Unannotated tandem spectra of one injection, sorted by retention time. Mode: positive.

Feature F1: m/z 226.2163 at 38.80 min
    [100.107,21%]
    [123.147,5%]
    [124.090,4%]
    [126.136,3%]
    [127.084,3%]
    [141.136,12%]
    [150.130,26%]
    [155.203,4%]
    [165.147,3%]
    [166.063,69%]
    [167.150,100%]
    [168.139,7%]
    [180.194,6%]
    [184.038,10%]
    [190.242,4%]
    [193.190,3%]
    [208.219,51%]
    [209.237,20%]

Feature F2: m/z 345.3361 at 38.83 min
    [93.018,44%]
    [125.114,6%]
    [135.073,5%]
    [183.118,5%]
    [191.150,5%]
    [213.170,5%]
    [217.221,4%]
    [219.202,5%]
    [233.216,4%]
    [261.323,15%]
    [271.328,7%]
    [275.252,6%]
    [285.040,5%]
    [287.124,7%]
    [289.269,8%]
    [313.226,11%]
    [327.369,100%]
    [328.259,15%]

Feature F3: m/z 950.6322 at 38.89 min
    [287.040,21%]
    [709.468,36%]
    [747.566,16%]
    [765.432,61%]
    [766.119,10%]
    [803.607,47%]
    [820.985,31%]
    [821.667,100%]
    [841.805,47%]
    [850.507,9%]
    [859.677,32%]
    [865.626,15%]
    [877.314,12%]
    [897.792,32%]
    [915.279,11%]
    [915.887,16%]
    [932.580,29%]
    [933.664,43%]

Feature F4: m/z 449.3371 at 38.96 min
    [123.144,7%]
    [151.155,4%]
    [307.342,5%]
    [323.337,4%]
    [347.331,4%]
    [371.296,8%]
    [375.344,6%]
    [389.422,10%]
    [391.392,7%]
    [393.354,7%]
    [403.402,4%]
    [405.455,4%]
    [413.420,8%]
    [417.376,8%]
    [419.420,18%]
    [431.419,100%]
    [432.456,11%]
    [433.211,4%]

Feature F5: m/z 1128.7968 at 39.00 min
    [227.270,15%]
    [228.204,2%]
    [255.209,100%]
    [271.234,3%]
    [287.223,3%]
    [299.306,4%]
    [331.276,3%]
    [359.372,4%]
    [381.304,3%]
    [387.203,9%]
    [559.523,4%]
    [780.768,3%]
    [857.737,2%]
    [885.784,3%]
    [1111.447,7%]
    [1112.061,34%]

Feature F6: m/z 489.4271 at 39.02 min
    [297.215,5%]
    [327.290,8%]
    [328.378,6%]
    [349.382,5%]
    [357.373,5%]
    [377.294,9%]
    [401.036,5%]
    [415.325,5%]
    [429.394,5%]
    [431.435,13%]
    [432.372,15%]
    [433.320,100%]
    [443.298,9%]
    [445.323,4%]
    [453.343,6%]
    [457.356,7%]
    [471.452,90%]
    [472.398,34%]

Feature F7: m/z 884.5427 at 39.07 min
    [106.885,10%]
    [129.836,5%]
    [156.847,6%]
    [184.073,27%]
    [188.062,5%]
    [227.200,100%]
    [228.923,6%]
    [283.263,7%]
    [355.148,6%]
    [426.919,6%]
    [506.319,6%]
    [585.624,6%]
    [588.196,5%]
    [663.331,6%]
    [690.150,7%]
    [723.147,5%]
    [797.500,40%]

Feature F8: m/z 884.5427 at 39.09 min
    [227.227,49%]
    [475.302,9%]
    [600.356,15%]
    [624.628,28%]
    [642.752,17%]
    [689.517,13%]
    [700.015,23%]
    [721.147,12%]
    [783.655,22%]
    [797.691,100%]
    [799.741,18%]
    [812.902,11%]
    [824.799,25%]
    [825.629,21%]
    [826.592,13%]
    [848.370,31%]
    [861.197,29%]
    [866.831,34%]

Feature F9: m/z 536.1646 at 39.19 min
    [147.065,3%]
    [149.044,51%]
    [167.055,14%]
    [221.084,10%]
    [223.063,10%]
    [225.042,4%]
    [239.094,6%]
    [281.050,59%]
    [299.061,100%]
    [326.965,5%]
    [341.017,8%]
    [344.975,21%]
    [355.069,3%]
    [359.028,14%]
    [415.035,47%]
    [503.106,3%]

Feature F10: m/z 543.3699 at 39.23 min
    [211.181,4%]
    [227.181,4%]
    [411.312,6%]
    [412.794,5%]
    [425.507,5%]
    [459.377,5%]
    [469.524,7%]
    [483.562,12%]
    [484.481,5%]
    [485.476,10%]
    [487.412,40%]
    [497.608,6%]
    [498.549,5%]
    [507.469,12%]
    [508.550,7%]
    [517.128,5%]
    [525.498,100%]
    [526.493,38%]

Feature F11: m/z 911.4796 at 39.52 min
    [124.937,1%]
    [142.948,1%]
    [171.137,3%]
    [176.992,2%]
    [198.974,1%]
    [227.199,2%]
    [309.278,2%]
    [373.210,2%]
    [509.202,27%]
    [527.212,18%]
    [561.256,1%]
    [583.238,2%]
    [911.477,100%]

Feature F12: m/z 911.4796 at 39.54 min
    [309.300,2%]
    [509.251,100%]
    [510.221,22%]
    [527.368,4%]
    [561.358,3%]
    [893.559,3%]

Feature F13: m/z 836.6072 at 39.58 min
    [208.008,2%]
    [227.161,100%]
    [227.802,7%]
    [283.319,20%]
    [359.135,2%]
    [435.245,4%]
    [509.267,7%]
    [629.590,2%]
    [651.647,45%]
    [738.650,2%]
    [749.726,21%]
    [776.678,3%]
    [777.700,17%]
    [818.710,7%]
    [819.689,28%]

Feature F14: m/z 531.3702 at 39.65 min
    [221.162,20%]
    [414.390,8%]
    [417.275,8%]
    [419.287,6%]
    [457.286,19%]
    [471.414,25%]
    [473.454,32%]
    [474.443,10%]
    [475.444,50%]
    [485.480,13%]
    [486.456,29%]
    [487.401,24%]
    [495.383,8%]
    [496.439,9%]
    [499.448,6%]
    [512.518,18%]
    [513.477,100%]
    [514.565,11%]

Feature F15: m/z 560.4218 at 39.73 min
    [223.255,8%]
    [442.517,13%]
    [473.475,77%]
    [494.519,7%]
    [498.447,18%]
    [499.573,12%]
    [500.500,9%]
    [502.727,17%]
    [503.530,11%]
    [504.437,28%]
    [515.829,10%]
    [516.578,9%]
    [524.719,13%]
    [525.536,17%]
    [528.625,11%]
    [541.680,53%]
    [542.589,100%]
    [543.470,45%]

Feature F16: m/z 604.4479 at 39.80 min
    [132.145,67%]
    [380.412,14%]
    [459.716,6%]
    [473.561,9%]
    [488.712,7%]
    [492.382,23%]
    [530.924,11%]
    [544.523,25%]
    [545.530,18%]
    [546.638,25%]
    [548.408,7%]
    [561.455,7%]
    [569.381,12%]
    [572.573,6%]
    [585.632,8%]
    [586.659,100%]
    [587.518,59%]
    [596.311,8%]

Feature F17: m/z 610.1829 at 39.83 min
    [147.065,3%]
    [149.044,46%]
    [167.055,14%]
    [221.083,51%]
    [225.042,8%]
    [239.094,33%]
    [266.998,13%]
    [268.977,3%]
    [281.050,28%]
    [285.009,100%]
    [299.061,50%]
    [326.964,3%]
    [344.975,17%]
    [355.068,87%]
    [359.028,3%]
    [400.983,25%]
    [415.036,8%]
    [418.994,18%]

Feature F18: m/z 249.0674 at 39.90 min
    [132.130,100%]
    [132.891,7%]
    [161.144,3%]
    [189.240,6%]
    [191.243,2%]
    [193.150,4%]
    [205.201,3%]
    [207.171,2%]
    [221.217,4%]

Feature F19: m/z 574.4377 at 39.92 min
    [199.257,16%]
    [227.177,21%]
    [255.236,38%]
    [283.321,25%]
    [284.311,17%]
    [473.499,100%]
    [514.355,26%]
    [515.505,29%]
    [516.532,91%]
    [517.562,46%]
    [518.571,56%]
    [539.514,36%]
    [542.393,14%]
    [555.635,40%]
    [556.613,99%]
    [557.518,45%]
    [563.892,13%]
    [565.330,16%]

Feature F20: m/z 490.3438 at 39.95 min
    [193.199,3%]
    [265.285,3%]
    [293.312,4%]
    [351.384,3%]
    [379.200,3%]
    [403.360,4%]
    [415.368,3%]
    [417.464,3%]
    [431.438,16%]
    [433.388,15%]
    [435.385,6%]
    [445.366,4%]
    [449.390,4%]
    [456.469,3%]
    [459.443,6%]
    [473.472,100%]
    [474.405,12%]
    [482.822,5%]

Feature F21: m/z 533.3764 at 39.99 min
    [347.314,2%]
    [373.328,3%]
    [417.384,3%]
    [459.469,6%]
    [473.454,75%]
    [474.379,100%]
    [475.472,14%]
    [477.406,6%]
    [489.498,3%]
    [497.547,4%]
    [501.416,3%]
    [514.834,9%]
    [515.491,37%]
    [516.391,14%]
    [524.970,2%]

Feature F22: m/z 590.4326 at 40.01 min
    [447.419,3%]
    [473.313,3%]
    [478.463,2%]
    [505.408,3%]
    [530.681,7%]
    [531.605,2%]
    [532.569,5%]
    [533.755,3%]
    [534.550,4%]
    [545.733,4%]
    [546.474,3%]
    [554.559,2%]
    [555.502,3%]
    [571.821,4%]
    [572.646,25%]
    [573.494,100%]
    [581.302,4%]
    [582.367,5%]

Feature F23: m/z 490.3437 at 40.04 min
    [307.370,9%]
    [363.146,9%]
    [379.305,8%]
    [391.334,7%]
    [402.216,15%]
    [403.419,11%]
    [428.527,8%]
    [430.438,24%]
    [431.379,18%]
    [434.355,47%]
    [441.344,8%]
    [447.364,9%]
    [454.336,7%]
    [455.382,18%]
    [458.520,12%]
    [472.392,100%]
    [473.317,93%]
    [481.440,15%]

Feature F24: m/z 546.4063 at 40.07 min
    [292.288,3%]
    [385.388,3%]
    [441.409,3%]
    [472.468,6%]
    [473.370,100%]
    [474.198,6%]
    [476.414,4%]
    [487.105,7%]
    [488.470,7%]
    [489.324,4%]
    [490.444,17%]
    [510.839,3%]
    [511.596,8%]
    [514.699,5%]
    [527.604,11%]
    [528.526,40%]
    [529.446,91%]
    [537.829,5%]

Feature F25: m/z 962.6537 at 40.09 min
    [561.280,59%]
    [628.641,35%]
    [642.789,34%]
    [669.624,28%]
    [673.556,35%]
    [702.676,24%]
    [705.702,28%]
    [715.573,29%]
    [757.601,29%]
    [871.568,100%]
    [877.885,43%]
    [878.754,39%]
    [879.382,37%]
    [902.747,36%]
    [903.846,46%]
    [913.608,32%]
    [944.788,88%]
    [945.853,60%]

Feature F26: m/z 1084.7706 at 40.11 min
    [227.164,36%]
    [255.211,100%]
    [359.316,2%]
    [387.360,3%]
    [531.560,3%]
    [603.552,2%]
    [841.768,2%]
    [885.750,2%]
    [1066.690,2%]
    [1067.902,31%]

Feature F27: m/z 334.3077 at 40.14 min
    [97.132,15%]
    [113.095,9%]
    [115.084,12%]
    [149.117,11%]
    [151.106,7%]
    [152.185,9%]
    [166.185,8%]
    [167.116,11%]
    [171.128,15%]
    [192.142,8%]
    [203.205,7%]
    [218.275,8%]
    [274.314,10%]
    [276.180,16%]
    [299.250,17%]
    [306.355,8%]
    [316.253,100%]
    [317.237,64%]

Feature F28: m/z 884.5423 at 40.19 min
    [509.530,8%]
    [524.423,12%]
    [619.515,10%]
    [623.711,11%]
    [661.805,8%]
    [699.683,8%]
    [701.646,10%]
    [783.080,14%]
    [783.856,9%]
    [797.652,100%]
    [799.543,41%]
    [810.056,9%]
    [810.860,12%]
    [822.306,11%]
    [825.632,26%]
    [840.800,8%]
    [866.603,56%]
    [867.633,19%]

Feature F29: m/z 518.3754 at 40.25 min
    [273.148,3%]
    [361.192,65%]
    [406.328,8%]
    [417.254,100%]
    [473.317,55%]

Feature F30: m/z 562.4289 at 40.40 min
    [362.063,8%]
    [467.202,100%]
    [474.761,6%]
    [475.426,14%]
    [476.452,11%]
    [498.094,13%]
    [499.326,7%]
    [501.522,8%]
    [502.495,6%]
    [504.548,10%]
    [506.417,10%]
    [516.563,6%]
    [526.765,5%]
    [527.513,7%]
    [530.640,16%]
    [543.656,16%]
    [544.502,58%]
    [545.396,26%]

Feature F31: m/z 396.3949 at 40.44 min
    [130.169,4%]
    [234.176,3%]
    [267.214,5%]
    [282.307,10%]
    [283.269,4%]
    [284.341,25%]
    [293.207,4%]
    [298.303,3%]
    [323.376,4%]
    [324.267,3%]
    [336.408,7%]
    [337.308,10%]
    [338.310,13%]
    [350.365,8%]
    [360.397,12%]
    [364.336,13%]
    [378.362,100%]
    [379.284,21%]

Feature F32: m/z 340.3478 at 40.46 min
    [150.158,3%]
    [164.158,2%]
    [171.173,2%]
    [185.083,3%]
    [213.259,3%]
    [227.194,3%]
    [242.204,3%]
    [255.304,3%]
    [282.300,4%]
    [303.360,4%]
    [304.323,42%]
    [305.304,41%]
    [322.352,73%]
    [323.333,100%]

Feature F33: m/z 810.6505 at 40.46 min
    [95.086,2%]
    [120.966,9%]
    [124.999,4%]
    [146.981,11%]
    [184.073,100%]
    [185.076,2%]
    [207.997,23%]
    [603.525,3%]

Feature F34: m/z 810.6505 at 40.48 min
    [184.078,24%]
    [208.005,11%]
    [473.414,21%]
    [576.394,4%]
    [603.698,13%]
    [625.593,55%]
    [627.738,13%]
    [643.669,7%]
    [669.686,18%]
    [712.763,13%]
    [723.580,16%]
    [725.740,8%]
    [750.507,11%]
    [751.646,100%]
    [767.503,5%]
    [778.796,4%]
    [792.697,12%]
    [793.692,44%]

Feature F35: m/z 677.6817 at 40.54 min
    [322.283,3%]
    [338.357,52%]
    [339.369,100%]
    [340.342,49%]
    [621.436,3%]
    [659.714,4%]

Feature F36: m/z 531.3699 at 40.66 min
    [400.485,9%]
    [403.357,20%]
    [417.795,9%]
    [418.481,17%]
    [419.405,11%]
    [446.415,11%]
    [457.425,9%]
    [459.525,13%]
    [471.378,27%]
    [473.477,19%]
    [474.713,13%]
    [475.508,55%]
    [487.494,15%]
    [495.552,10%]
    [512.572,12%]
    [513.575,100%]
    [514.558,11%]
    [522.601,8%]

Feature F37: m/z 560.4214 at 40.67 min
    [92.095,3%]
    [120.965,3%]
    [125.018,3%]
    [130.849,3%]
    [134.151,3%]
    [138.127,6%]
    [159.858,3%]
    [168.201,3%]
    [199.243,3%]
    [217.214,3%]
    [337.887,4%]
    [363.278,4%]
    [397.364,8%]
    [417.253,13%]
    [447.372,4%]
    [499.314,10%]
    [517.325,100%]
    [542.462,3%]

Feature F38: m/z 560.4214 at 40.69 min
    [363.374,12%]
    [405.460,11%]
    [448.366,15%]
    [458.513,11%]
    [472.515,10%]
    [473.396,37%]
    [475.427,12%]
    [499.526,90%]
    [500.471,27%]
    [501.438,19%]
    [502.576,21%]
    [515.548,12%]
    [517.447,74%]
    [524.868,15%]
    [525.528,11%]
    [541.577,28%]
    [542.497,100%]
    [543.548,77%]

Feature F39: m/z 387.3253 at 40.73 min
    [173.083,7%]
    [201.106,100%]
    [219.214,10%]
    [331.172,3%]
    [369.355,13%]
    [370.314,5%]

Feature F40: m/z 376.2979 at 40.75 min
    [123.162,1%]
    [125.130,1%]
    [203.167,3%]
    [207.027,3%]
    [208.223,1%]
    [232.161,3%]
    [293.182,1%]
    [313.221,1%]
    [316.126,1%]
    [318.172,2%]
    [320.253,2%]
    [330.354,1%]
    [331.692,1%]
    [332.310,1%]
    [341.287,3%]
    [358.316,15%]
    [359.326,7%]
    [376.299,100%]

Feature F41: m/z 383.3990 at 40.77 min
    [95.085,3%]
    [97.101,2%]
    [99.044,13%]
    [109.100,2%]
    [123.117,2%]
    [271.316,4%]
    [284.330,22%]
    [285.334,100%]
    [309.326,3%]
    [310.329,17%]
    [311.332,40%]
    [324.333,9%]
    [327.076,10%]
    [350.359,2%]
    [351.363,48%]
    [354.357,2%]
    [355.377,6%]
    [365.360,12%]

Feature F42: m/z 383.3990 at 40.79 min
    [137.112,4%]
    [183.211,3%]
    [253.230,7%]
    [257.252,3%]
    [269.246,4%]
    [271.329,4%]
    [281.236,4%]
    [285.358,47%]
    [295.277,4%]
    [309.353,7%]
    [323.359,10%]
    [324.397,7%]
    [327.247,7%]
    [339.395,4%]
    [341.408,3%]
    [350.726,11%]
    [365.339,100%]
    [366.418,17%]

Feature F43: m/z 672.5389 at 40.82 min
    [363.364,3%]
    [475.469,37%]
    [500.499,3%]
    [501.559,5%]
    [518.523,2%]
    [560.479,100%]
    [561.394,2%]
    [612.607,22%]
    [613.569,3%]
    [654.543,3%]
    [655.555,3%]
    [657.558,3%]

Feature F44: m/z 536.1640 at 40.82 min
    [147.065,3%]
    [149.044,50%]
    [167.055,15%]
    [221.084,10%]
    [223.063,10%]
    [225.042,4%]
    [239.094,6%]
    [281.050,59%]
    [297.081,2%]
    [299.061,100%]
    [326.964,5%]
    [341.017,8%]
    [344.975,21%]
    [355.068,2%]
    [359.028,16%]
    [415.035,47%]
    [503.105,3%]

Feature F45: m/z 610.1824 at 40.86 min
    [147.065,3%]
    [149.044,43%]
    [167.055,14%]
    [221.083,51%]
    [225.042,7%]
    [239.094,32%]
    [266.998,12%]
    [268.977,3%]
    [281.050,27%]
    [285.009,94%]
    [299.061,44%]
    [326.965,3%]
    [339.038,3%]
    [344.975,15%]
    [355.069,100%]
    [400.983,26%]
    [415.035,8%]
    [418.993,17%]

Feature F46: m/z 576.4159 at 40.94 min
    [464.263,10%]
    [488.494,8%]
    [491.439,9%]
    [515.394,8%]
    [516.404,18%]
    [517.561,13%]
    [518.619,27%]
    [519.468,11%]
    [520.405,8%]
    [521.343,14%]
    [529.463,8%]
    [531.520,8%]
    [533.349,11%]
    [540.461,12%]
    [541.409,9%]
    [557.648,43%]
    [558.601,100%]
    [559.417,57%]

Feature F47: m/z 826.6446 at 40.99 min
    [377.250,7%]
    [433.357,6%]
    [489.367,100%]
    [605.665,7%]
    [627.759,12%]
    [641.571,29%]
    [725.587,8%]
    [726.747,7%]
    [732.563,7%]
    [739.636,22%]
    [741.551,10%]
    [766.609,23%]
    [767.664,52%]
    [768.549,15%]
    [769.505,8%]
    [782.881,7%]
    [808.749,64%]
    [809.567,17%]

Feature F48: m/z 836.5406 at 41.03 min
    [184.037,6%]
    [207.993,6%]
    [227.168,17%]
    [283.308,14%]
    [309.358,7%]
    [359.169,5%]
    [499.326,9%]
    [629.721,11%]
    [651.658,100%]
    [652.470,6%]
    [738.757,14%]
    [748.745,22%]
    [749.698,43%]
    [751.621,6%]
    [776.699,6%]
    [777.694,43%]
    [801.567,8%]
    [818.694,19%]

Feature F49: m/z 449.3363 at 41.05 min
    [123.070,6%]
    [137.183,4%]
    [140.073,5%]
    [263.210,4%]
    [333.316,3%]
    [335.413,4%]
    [337.352,4%]
    [349.382,4%]
    [361.372,4%]
    [389.396,8%]
    [391.462,12%]
    [393.383,7%]
    [405.316,4%]
    [407.425,3%]
    [413.463,9%]
    [417.447,7%]
    [431.404,100%]
    [432.429,10%]

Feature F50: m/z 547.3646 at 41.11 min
    [237.155,7%]
    [335.267,6%]
    [440.099,6%]
    [447.315,6%]
    [459.490,11%]
    [471.400,6%]
    [473.494,12%]
    [487.281,14%]
    [489.587,14%]
    [491.419,17%]
    [501.490,8%]
    [506.963,16%]
    [511.545,17%]
    [515.604,8%]
    [528.616,17%]
    [529.623,100%]
    [530.485,47%]
    [538.590,11%]

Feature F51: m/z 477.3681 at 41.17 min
    [193.161,4%]
    [268.286,4%]
    [393.380,5%]
    [401.419,5%]
    [405.357,4%]
    [413.467,5%]
    [415.376,5%]
    [418.366,5%]
    [419.513,10%]
    [420.392,6%]
    [421.333,13%]
    [431.483,7%]
    [433.426,7%]
    [441.533,10%]
    [445.492,11%]
    [447.381,5%]
    [459.421,100%]
    [460.343,29%]

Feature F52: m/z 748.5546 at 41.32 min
    [184.046,6%]
    [199.091,4%]
    [227.164,100%]
    [255.207,7%]
    [563.600,3%]
    [729.967,2%]
    [730.820,12%]
    [731.636,64%]

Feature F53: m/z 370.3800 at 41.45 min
    [98.107,9%]
    [99.095,12%]
    [106.139,9%]
    [123.920,8%]
    [166.163,8%]
    [174.180,9%]
    [278.350,8%]
    [282.326,20%]
    [311.281,8%]
    [312.313,20%]
    [313.267,11%]
    [320.375,8%]
    [328.342,36%]
    [334.404,31%]
    [335.295,28%]
    [340.359,88%]
    [353.403,100%]
    [355.161,12%]

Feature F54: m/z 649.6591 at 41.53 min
    [312.333,100%]
    [575.554,3%]
    [589.706,5%]
    [591.636,3%]
    [592.732,2%]
    [593.417,4%]
    [631.616,14%]
    [632.571,6%]

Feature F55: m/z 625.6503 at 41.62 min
    [312.335,51%]
    [313.340,100%]
    [314.307,51%]
    [607.536,4%]

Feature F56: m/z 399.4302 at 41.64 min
    [129.123,7%]
    [189.160,3%]
    [199.101,13%]
    [231.200,39%]
    [255.165,73%]
    [267.137,3%]
    [269.217,4%]
    [273.216,31%]
    [299.175,86%]
    [300.175,5%]
    [339.268,10%]
    [341.379,5%]
    [343.313,4%]
    [353.387,7%]
    [367.383,5%]
    [381.402,100%]
    [382.430,12%]
    [390.806,3%]

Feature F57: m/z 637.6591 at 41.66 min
    [95.065,3%]
    [125.054,3%]
    [163.075,45%]
    [184.073,4%]
    [211.090,3%]
    [217.005,3%]
    [249.002,3%]
    [337.024,4%]
    [363.171,11%]
    [382.191,3%]
    [393.085,14%]
    [447.175,3%]
    [513.445,6%]
    [525.181,37%]
    [581.240,100%]
    [603.820,3%]
    [626.527,3%]
    [626.802,3%]

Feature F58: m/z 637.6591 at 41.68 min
    [312.312,17%]
    [326.335,100%]
    [577.537,2%]
    [581.318,34%]
    [582.510,2%]
    [619.474,5%]
    [620.399,3%]
    [629.092,3%]

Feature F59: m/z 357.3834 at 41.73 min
    [115.031,6%]
    [133.022,6%]
    [187.190,3%]
    [219.210,3%]
    [225.258,3%]
    [231.291,3%]
    [245.219,22%]
    [269.106,6%]
    [273.302,5%]
    [283.312,6%]
    [291.757,4%]
    [297.294,3%]
    [312.379,100%]
    [315.192,5%]
    [325.339,3%]
    [339.297,57%]
    [340.381,17%]
    [348.097,3%]

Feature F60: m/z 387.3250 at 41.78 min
    [173.109,8%]
    [187.133,2%]
    [201.130,100%]
    [201.903,3%]
    [219.168,12%]
    [295.338,2%]
    [369.393,38%]
    [370.370,6%]

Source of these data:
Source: Homo sapiens
Acquired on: LTQ Orbitrap Velos
Time: 24 h
Method: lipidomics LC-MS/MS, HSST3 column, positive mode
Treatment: icMERS-CoV infection
Material: primary lung fibroblasts
Title: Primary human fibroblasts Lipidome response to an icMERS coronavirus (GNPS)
